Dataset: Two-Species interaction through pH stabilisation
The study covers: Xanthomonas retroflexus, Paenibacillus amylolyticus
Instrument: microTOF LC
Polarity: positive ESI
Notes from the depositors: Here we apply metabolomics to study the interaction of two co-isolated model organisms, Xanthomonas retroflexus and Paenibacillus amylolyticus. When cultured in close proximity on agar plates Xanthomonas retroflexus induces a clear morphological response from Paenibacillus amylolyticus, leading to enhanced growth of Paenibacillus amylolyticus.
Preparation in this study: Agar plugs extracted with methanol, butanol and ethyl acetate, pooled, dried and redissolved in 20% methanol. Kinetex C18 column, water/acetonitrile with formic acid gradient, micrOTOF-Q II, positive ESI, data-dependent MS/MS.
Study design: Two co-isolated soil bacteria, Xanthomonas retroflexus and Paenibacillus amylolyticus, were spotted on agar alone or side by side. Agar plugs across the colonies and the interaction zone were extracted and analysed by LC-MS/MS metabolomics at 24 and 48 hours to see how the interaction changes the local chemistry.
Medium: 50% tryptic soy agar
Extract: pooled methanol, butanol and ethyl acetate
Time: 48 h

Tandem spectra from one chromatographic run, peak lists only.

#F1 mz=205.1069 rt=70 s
peaks <- data.frame(peak_mz = c(91.0634, 115.0637, 116.0706, 117.0695, 118.0748, 119.0780, 130.0729, 132.0890, 142.0733, 143.0805, 144.0868, 146.0676, 170.0684, 188.0787),
  i = c(12, 41, 8, 29, 100, 13, 27, 25, 34, 56, 31, 47, 15, 9))

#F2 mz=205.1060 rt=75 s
peaks <- data.frame(peak_mz = c(91.0611, 115.0634, 117.0675, 118.0747, 119.0790, 130.0733, 132.0885, 142.0723, 143.0802, 144.0864, 146.0669, 159.0963, 170.0697, 188.0763),
  i = c(9, 54, 39, 100, 7, 31, 26, 25, 56, 34, 54, 9, 11, 10))

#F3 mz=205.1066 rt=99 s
peaks <- data.frame(peak_mz = c(91.0624, 115.0636, 116.0671, 117.0682, 118.0746, 119.0770, 130.0742, 132.0890, 142.0737, 143.0801, 144.0877, 146.0680, 159.1003, 170.0681),
  i = c(9, 55, 9, 30, 100, 16, 26, 23, 29, 66, 34, 47, 14, 15))

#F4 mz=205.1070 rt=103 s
peaks <- data.frame(peak_mz = c(91.0619, 115.0632, 116.0671, 117.0672, 118.0747, 119.0766, 130.0740, 132.0894, 142.0733, 143.0803, 144.0878, 146.0682, 159.0997, 170.0686),
  i = c(10, 49, 8, 32, 100, 12, 29, 21, 32, 65, 38, 55, 12, 16))

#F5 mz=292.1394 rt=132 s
peaks <- data.frame(peak_mz = c(110.0805, 118.0731, 130.0753, 132.0893, 136.0833, 144.0874, 146.0684, 147.0712, 159.0976, 170.0675, 188.0775, 189.0826),
  i = c(6, 18, 12, 13, 17, 17, 61, 6, 16, 11, 100, 17))

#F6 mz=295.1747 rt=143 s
peaks <- data.frame(peak_mz = c(91.0629, 107.0576, 109.0738, 118.0744, 119.0583, 120.0647, 136.0836, 137.0880),
  i = c(37, 5, 4, 6, 41, 4, 100, 15))

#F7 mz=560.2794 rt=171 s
peaks <- data.frame(peak_mz = c(120.0901, 141.1114, 169.1056, 217.1393, 245.1212, 246.1225, 316.1682, 392.1837),
  i = c(7, 11, 17, 8, 100, 13, 7, 6))

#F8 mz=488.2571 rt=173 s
peaks <- data.frame(peak_mz = c(120.0905, 136.0836, 166.0939, 211.1512, 212.1541, 217.1385, 229.1617, 233.1350, 235.1471, 244.1364, 245.1343, 277.1243, 279.1621, 341.1843),
  i = c(26, 25, 11, 50, 10, 14, 100, 12, 13, 27, 38, 10, 11, 15))

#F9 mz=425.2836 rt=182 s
peaks <- data.frame(peak_mz = c(116.0799, 120.0879, 126.0640, 169.1406, 170.1439, 183.1563, 184.1566, 197.1361, 198.1382, 211.1505, 212.1553, 215.1452, 310.2185, 312.1979),
  i = c(12, 4, 4, 68, 8, 43, 6, 41, 6, 100, 10, 14, 9, 8))

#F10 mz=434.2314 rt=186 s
peaks <- data.frame(peak_mz = c(110.0807, 129.1102, 176.1248, 207.1559, 217.1391, 223.1622, 226.1281, 244.1362, 251.1578, 263.1439, 264.1486, 302.1552, 337.1581, 355.1660),
  i = c(89, 64, 32, 19, 13, 16, 27, 19, 16, 100, 13, 15, 19, 19))

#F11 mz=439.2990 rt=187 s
peaks <- data.frame(peak_mz = c(183.1565, 211.1506, 229.1619, 230.1640, 326.2124, 327.2141),
  i = c(20, 19, 100, 12, 56, 11))

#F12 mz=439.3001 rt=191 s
peaks <- data.frame(peak_mz = c(183.1570, 211.1515, 212.1539, 229.1624, 230.1637, 326.2124, 327.2158),
  i = c(23, 24, 3, 100, 11, 64, 11))

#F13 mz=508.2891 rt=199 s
peaks <- data.frame(peak_mz = c(127.0956, 136.0833, 155.0909, 183.1557, 217.1382, 229.1625, 230.1627, 233.1323, 240.1733, 244.1707, 252.1402, 261.1315, 337.2278, 365.2226),
  i = c(14, 38, 26, 25, 24, 100, 19, 12, 13, 39, 18, 12, 38, 20))

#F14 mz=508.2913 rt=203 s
peaks <- data.frame(peak_mz = c(120.0891, 136.0836, 155.0903, 183.1585, 217.1398, 229.1611, 230.1636, 233.1343, 244.1704, 249.1654, 252.1409, 337.2273, 338.2323, 365.2208),
  i = c(10, 30, 22, 19, 21, 100, 13, 8, 33, 13, 13, 31, 7, 14))

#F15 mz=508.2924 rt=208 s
peaks <- data.frame(peak_mz = c(136.0844, 147.1204, 155.0907, 183.1559, 217.1405, 233.1346, 240.1770, 244.1716, 245.1443, 252.1404, 261.1290, 337.2271, 338.2313, 365.2215),
  i = c(35, 13, 57, 30, 48, 25, 16, 100, 15, 28, 20, 79, 18, 45))

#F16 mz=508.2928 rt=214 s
peaks <- data.frame(peak_mz = c(136.0840, 155.0897, 183.1570, 217.1398, 226.1608, 233.1340, 240.1759, 244.1713, 245.1407, 252.1401, 261.1288, 337.2267, 338.2289, 365.2215),
  i = c(30, 52, 37, 54, 20, 26, 13, 100, 18, 27, 21, 98, 18, 43))

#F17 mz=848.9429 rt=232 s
peaks <- data.frame(peak_mz = c(244.1360, 245.1375, 296.1624, 341.1855, 342.1902, 474.2094, 475.2141, 488.2522, 531.2814, 540.2912, 571.2639, 673.3377, 684.3446, 685.3520),
  i = c(36, 4, 4, 100, 20, 16, 4, 3, 4, 3, 3, 4, 11, 3))

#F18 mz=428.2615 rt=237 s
peaks <- data.frame(peak_mz = c(169.1405, 171.1223, 181.1070, 197.1358, 199.1156, 263.1441, 280.1705, 296.2001, 298.1802, 299.1858, 369.2532, 379.2362, 397.2479, 398.2520),
  i = c(37, 38, 10, 54, 66, 62, 26, 42, 100, 23, 22, 10, 61, 14))

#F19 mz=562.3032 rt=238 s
peaks <- data.frame(peak_mz = c(120.0904, 129.1114, 169.1406, 197.1384, 209.0973, 217.1397, 226.1612, 245.1356, 263.1456, 264.1499, 326.1750, 373.2268, 389.2209, 536.2883),
  i = c(30, 12, 11, 10, 12, 15, 30, 9, 100, 19, 19, 13, 17, 20))

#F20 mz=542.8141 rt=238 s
peaks <- data.frame(peak_mz = c(119.0897, 169.1408, 197.1360, 230.1203, 245.1268, 263.1449, 264.1466, 280.1696, 296.2018, 298.1819, 331.1661, 360.1945, 361.2015, 397.2483),
  i = c(5, 16, 24, 24, 5, 100, 16, 5, 20, 11, 8, 40, 11, 6))

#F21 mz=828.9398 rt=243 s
peaks <- data.frame(peak_mz = c(209.0993, 226.1255, 244.1364, 323.1786, 341.1865, 342.1890, 395.2314, 406.2121, 434.2043, 436.2556, 526.2703, 531.2565, 645.3405, 673.3395),
  i = c(7, 18, 32, 8, 100, 17, 9, 9, 18, 6, 10, 6, 7, 10))

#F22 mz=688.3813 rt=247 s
peaks <- data.frame(peak_mz = c(116.0792, 155.0918, 169.1406, 170.1449, 197.1356, 241.0909, 263.1432, 338.1385, 339.1410, 385.2231, 409.2126, 410.2336, 437.2058, 438.2091),
  i = c(16, 14, 100, 12, 35, 20, 10, 95, 15, 10, 88, 12, 62, 15))

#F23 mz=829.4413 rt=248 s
peaks <- data.frame(peak_mz = c(209.0986, 226.1258, 244.1361, 245.1348, 323.1788, 341.1861, 342.1900, 395.2305, 406.2086, 434.2054, 436.2551, 526.2701, 531.2563, 673.3400),
  i = c(8, 20, 37, 7, 8, 100, 18, 10, 8, 22, 6, 10, 7, 9))

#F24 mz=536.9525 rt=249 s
peaks <- data.frame(peak_mz = c(120.0898, 129.1113, 136.0838, 169.1399, 217.1389, 226.1600, 240.1413, 245.1365, 258.1478, 263.1440, 264.1482, 326.1725, 371.1936, 389.1962),
  i = c(17, 27, 24, 33, 39, 57, 23, 21, 14, 100, 20, 14, 16, 22))

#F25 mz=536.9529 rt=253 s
peaks <- data.frame(peak_mz = c(120.0905, 129.1110, 169.1419, 213.1313, 217.1397, 226.1621, 240.1403, 245.1354, 258.1505, 263.1460, 264.1507, 326.1764, 371.1870, 389.1994),
  i = c(13, 37, 29, 13, 30, 48, 22, 19, 14, 100, 23, 18, 17, 17))

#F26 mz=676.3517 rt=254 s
peaks <- data.frame(peak_mz = c(120.0899, 129.1130, 166.0937, 169.1371, 181.1050, 209.0982, 217.1391, 226.1604, 245.1324, 263.1432, 264.1477, 326.1758, 376.1713, 389.2211),
  i = c(9, 9, 8, 7, 7, 9, 16, 29, 9, 100, 18, 11, 17, 12))

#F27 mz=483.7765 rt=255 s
peaks <- data.frame(peak_mz = c(140.0792, 169.1411, 197.1363, 263.1449, 264.1471, 292.1345, 296.2018, 310.1439, 360.1948, 367.2729, 381.2166, 393.2538, 395.2683, 409.2099),
  i = c(12, 60, 56, 100, 19, 14, 64, 29, 34, 13, 23, 14, 27, 23))

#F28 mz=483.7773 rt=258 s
peaks <- data.frame(peak_mz = c(169.1415, 197.1352, 263.1446, 264.1463, 292.1320, 294.1881, 296.2020, 297.2034, 310.1449, 360.1936, 381.2177, 393.2511, 395.2672, 409.2099),
  i = c(55, 61, 100, 16, 17, 13, 62, 13, 24, 42, 27, 16, 31, 30))

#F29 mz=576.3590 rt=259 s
peaks <- data.frame(peak_mz = c(127.0933, 155.0898, 183.1551, 211.1509, 231.1747, 331.1989, 342.2068, 342.7067, 356.2030, 390.7324, 391.2401, 404.7313, 405.2307, 410.2537),
  i = c(19, 33, 27, 17, 33, 20, 54, 21, 34, 100, 30, 82, 46, 30))

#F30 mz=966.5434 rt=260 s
peaks <- data.frame(peak_mz = c(169.1406, 263.1458, 264.1477, 310.1453, 360.1949, 361.1976, 381.2168, 409.2111, 410.2138, 459.2599, 480.2816, 508.2758, 509.2803, 607.3444),
  i = c(4, 21, 3, 5, 100, 20, 7, 25, 5, 4, 7, 20, 6, 3))

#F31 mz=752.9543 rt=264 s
peaks <- data.frame(peak_mz = c(126.0642, 183.1572, 195.1216, 211.1513, 263.1451, 264.1481, 308.2018, 360.1952, 361.1975, 362.2031, 409.2464, 537.3012, 638.3494, 751.4370),
  i = c(3, 5, 4, 6, 74, 11, 6, 100, 27, 5, 3, 3, 5, 4))

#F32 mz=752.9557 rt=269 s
peaks <- data.frame(peak_mz = c(195.1224, 197.1350, 211.1510, 263.1447, 264.1470, 308.2004, 360.1947, 361.1970, 362.2005, 409.2466, 638.3513, 751.4316),
  i = c(4, 3, 4, 54, 11, 4, 100, 19, 3, 3, 5, 3))

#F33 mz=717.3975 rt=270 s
peaks <- data.frame(peak_mz = c(169.1411, 189.0948, 245.1202, 292.1348, 296.2013, 310.1449, 342.1831, 381.2155, 409.2115, 455.2669, 472.2952, 480.2833, 508.2775, 583.3226),
  i = c(16, 23, 100, 12, 11, 35, 25, 36, 66, 14, 12, 13, 27, 34))

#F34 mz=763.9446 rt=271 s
peaks <- data.frame(peak_mz = c(126.0666, 183.1566, 211.1509, 263.1459, 264.1480, 308.2034, 360.1946, 361.1976, 362.1993, 382.1756, 409.2462, 707.3938, 707.8969, 708.4000),
  i = c(4, 12, 12, 50, 11, 5, 100, 31, 5, 6, 4, 15, 11, 6))

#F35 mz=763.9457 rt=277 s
peaks <- data.frame(peak_mz = c(126.0641, 183.1561, 211.1492, 229.1579, 263.1447, 264.1483, 308.2045, 360.1948, 361.1971, 362.2036, 382.1788, 707.3937, 707.8919),
  i = c(6, 15, 15, 4, 71, 10, 11, 100, 35, 5, 6, 17, 9))

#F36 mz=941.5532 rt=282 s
peaks <- data.frame(peak_mz = c(136.0832, 169.1418, 181.1029, 197.1359, 211.1519, 231.1772, 275.1075, 292.1347, 293.1331, 310.2176, 421.1745, 422.1749, 441.3078, 730.3771),
  i = c(31, 17, 32, 21, 23, 24, 20, 100, 21, 14, 65, 17, 46, 15))

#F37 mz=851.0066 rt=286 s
peaks <- data.frame(peak_mz = c(169.1409, 183.1567, 197.1352, 211.1509, 231.1766, 324.2316, 338.1388, 409.2102, 410.2214, 437.2040, 438.2082, 441.3082, 461.2701, 550.2867),
  i = c(69, 25, 16, 29, 39, 13, 56, 59, 12, 100, 21, 28, 10, 21))

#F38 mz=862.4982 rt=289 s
peaks <- data.frame(peak_mz = c(169.1407, 183.1569, 197.1359, 211.1510, 231.1764, 338.1393, 409.2095, 410.2165, 437.2032, 438.2071, 441.3072, 550.2869, 649.8144, 862.4870),
  i = c(50, 17, 12, 22, 33, 45, 47, 11, 76, 18, 20, 20, 12, 100))

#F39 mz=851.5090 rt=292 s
peaks <- data.frame(peak_mz = c(169.1409, 183.1566, 211.1510, 231.1765, 324.2307, 338.1394, 409.2101, 410.2157, 437.2045, 438.2078, 441.3078, 461.2715, 550.2872, 607.3077),
  i = c(43, 14, 19, 35, 13, 50, 54, 10, 100, 20, 31, 9, 24, 9))

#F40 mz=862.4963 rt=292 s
peaks <- data.frame(peak_mz = c(169.1412, 183.1565, 197.1358, 211.1507, 231.1771, 324.2307, 338.1389, 339.1459, 409.2100, 437.2047, 438.2081, 441.3092, 550.2899, 862.4882),
  i = c(48, 24, 14, 20, 32, 16, 43, 11, 47, 73, 19, 24, 17, 100))

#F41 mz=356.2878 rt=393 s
peaks <- data.frame(peak_mz = c(96.0895, 98.0664, 124.0864, 142.0941, 310.2772, 311.2817),
  i = c(9, 3, 4, 33, 100, 24))

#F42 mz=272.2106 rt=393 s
peaks <- data.frame(peak_mz = c(159.0768, 160.0784, 172.0819, 270.1920, 272.2067),
  i = c(20, 3, 10, 2, 100))

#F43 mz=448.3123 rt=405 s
peaks <- data.frame(peak_mz = c(107.0573, 133.0718, 135.0762, 136.0793, 216.1078, 217.1115, 234.1188, 235.1193, 262.1145, 280.1226, 402.3034, 403.3071, 404.3080, 448.3082),
  i = c(5, 6, 7, 6, 10, 4, 60, 6, 11, 7, 100, 35, 4, 15))

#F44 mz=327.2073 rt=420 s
peaks <- data.frame(peak_mz = c(152.0696, 165.0769, 167.0930, 168.0941, 177.0774, 178.0843, 179.0911, 194.0809, 195.0867, 196.0911, 205.0763, 223.0813, 224.0841, 233.0630),
  i = c(13, 13, 97, 11, 37, 44, 27, 12, 98, 15, 17, 100, 24, 13))

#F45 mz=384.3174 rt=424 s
peaks <- data.frame(peak_mz = c(124.1214, 133.0735, 152.1142, 170.1256, 198.1188, 216.1305, 223.0792, 251.0778, 284.2630, 338.3092, 339.3123, 340.3144, 384.3132),
  i = c(11, 7, 11, 21, 10, 3, 4, 4, 3, 100, 21, 4, 8))

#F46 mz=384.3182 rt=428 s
peaks <- data.frame(peak_mz = c(105.0800, 124.1206, 133.0733, 134.0749, 152.1145, 170.1250, 171.1316, 195.0864, 198.1195, 216.1301, 223.0810, 338.3095, 339.3109, 384.3124),
  i = c(5, 11, 33, 5, 18, 29, 4, 3, 16, 5, 5, 100, 19, 14))

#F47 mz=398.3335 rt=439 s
peaks <- data.frame(peak_mz = c(98.0681, 128.0793, 138.1363, 156.0731, 166.1297, 184.1402, 185.1423, 212.1349, 230.1439, 284.2646, 352.3247, 353.3291, 354.3332, 398.3284),
  i = c(7, 4, 13, 5, 6, 29, 4, 5, 4, 3, 100, 27, 3, 12))

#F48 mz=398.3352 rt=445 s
peaks <- data.frame(peak_mz = c(98.0679, 128.0786, 138.1358, 156.0749, 166.1300, 184.1398, 185.1427, 212.1348, 230.1454, 352.3248, 353.3276, 354.3317),
  i = c(4, 3, 13, 5, 6, 21, 3, 5, 5, 100, 24, 3))

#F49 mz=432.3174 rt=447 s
peaks <- data.frame(peak_mz = c(172.1192, 200.1146, 218.1238, 219.1266, 246.1165, 264.1253, 386.3072, 387.3094, 388.3135, 432.3114),
  i = c(12, 16, 49, 6, 8, 4, 100, 25, 3, 7))

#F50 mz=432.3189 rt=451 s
peaks <- data.frame(peak_mz = c(172.1196, 200.1145, 218.1235, 219.1275, 246.1179, 386.3074, 387.3109, 388.3115),
  i = c(12, 11, 53, 5, 11, 100, 26, 3))

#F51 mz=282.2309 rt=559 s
peaks <- data.frame(peak_mz = c(106.0742, 134.1040, 135.1086, 210.1350, 211.1412, 212.1456),
  i = c(5, 100, 7, 17, 21, 4))

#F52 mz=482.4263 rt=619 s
peaks <- data.frame(peak_mz = c(128.0789, 138.1358, 144.0704, 156.0748, 184.1417, 185.1446, 212.1308, 230.1460, 368.3546, 436.4150, 437.4164, 438.4186, 441.3229),
  i = c(4, 7, 4, 6, 26, 6, 13, 6, 6, 100, 31, 5, 5))

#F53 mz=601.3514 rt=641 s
peaks <- data.frame(peak_mz = c(599.3253),
  i = c(100))

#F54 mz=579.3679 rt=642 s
peaks <- data.frame(peak_mz = c(315.1177, 337.1006, 371.1764, 393.1643, 394.1685, 449.2245, 450.2291, 465.2193, 505.2872, 506.2919, 507.2911, 561.3507),
  i = c(6, 11, 5, 43, 6, 100, 27, 7, 69, 27, 5, 4))

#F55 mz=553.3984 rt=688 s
peaks <- data.frame(peak_mz = c(263.2027, 313.1858, 314.1891, 315.1882, 550.6292, 551.6293),
  i = c(6, 100, 19, 5, 12, 7))

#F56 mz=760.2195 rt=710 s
peaks <- data.frame(peak_mz = c(149.0547, 223.0692, 225.0506, 239.1004, 281.0560, 282.0590, 285.0170, 299.0667, 300.0672, 341.0213, 355.0719, 356.0717, 359.0320, 415.0359),
  i = c(24, 43, 49, 38, 66, 21, 26, 100, 26, 30, 89, 40, 53, 37))

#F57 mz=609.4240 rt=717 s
peaks <- data.frame(peak_mz = c(369.2062, 441.2293),
  i = c(86, 100))

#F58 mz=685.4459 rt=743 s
peaks <- data.frame(peak_mz = c(553.3337, 685.4374),
  i = c(1, 100))
